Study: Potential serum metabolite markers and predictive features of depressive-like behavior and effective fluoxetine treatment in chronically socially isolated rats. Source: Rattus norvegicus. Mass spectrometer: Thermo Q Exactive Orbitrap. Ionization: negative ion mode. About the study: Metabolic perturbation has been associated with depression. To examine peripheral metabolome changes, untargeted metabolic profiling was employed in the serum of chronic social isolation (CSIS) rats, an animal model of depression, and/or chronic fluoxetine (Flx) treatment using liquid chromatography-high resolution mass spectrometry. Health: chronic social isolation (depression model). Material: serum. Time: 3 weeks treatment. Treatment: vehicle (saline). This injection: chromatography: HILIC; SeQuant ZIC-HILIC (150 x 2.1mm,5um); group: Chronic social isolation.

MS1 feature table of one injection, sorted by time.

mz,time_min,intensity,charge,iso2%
221.0607,15.28,4.3e4,-,-
226.9665,15.28,4.1e4,1,-
214.1316,15.28,4.1e4,-,-
315.1673,15.28,4.1e4,-,-
304.9087,15.28,1.9e4,-,-
286.1043,15.28,1.8e4,-,-
272.9590,15.28,1.8e4,-,-
294.9533,15.28,1.4e4,-,-
191.9293,15.28,1.2e4,-,-
208.9614,15.28,1.1e4,-,-
240.9469,15.28,1.0e4,-,-
101.9820,15.28,9.1e3,-,-
302.9296,15.28,7.6e3,-,-
174.0028,15.34,3.7e5,-,-
247.0309,15.34,1.0e5,-,-
239.0169,15.34,8.4e4,-,-
254.1125,15.34,4.0e4,-,-
283.1048,15.34,3.6e4,-,-
315.0183,15.34,1.8e4,-,-
89.0505,15.34,1.1e4,-,-
86.0002,15.39,1.7e5,-,-
119.9483,15.39,6.2e4,-,-
197.9638,15.39,2.4e4,-,-
124.0416,15.39,1.8e4,-,-
131.9857,15.39,1.7e4,-,-
131.0838,15.39,1.4e4,-,-
235.9263,15.45,1.6e5,-,-
187.1207,15.45,6.6e4,-,-
352.8536,15.45,2.1e4,-,-
233.9306,15.45,1.5e4,-,-
175.9696,15.45,1.3e4,-,-
77.0156,15.45,1.2e4,-,-
116.0447,15.45,9.4e3,-,-
257.1257,15.50,4.7e4,-,-
383.0055,15.50,8.7e3,-,-
166.0631,15.50,8.7e3,-,-
191.9946,15.50,7.7e3,-,-
146.9671,15.56,4.7e5,-,-
286.1884,15.56,3.9e4,-,-
118.0173,15.56,8.6e3,-,-
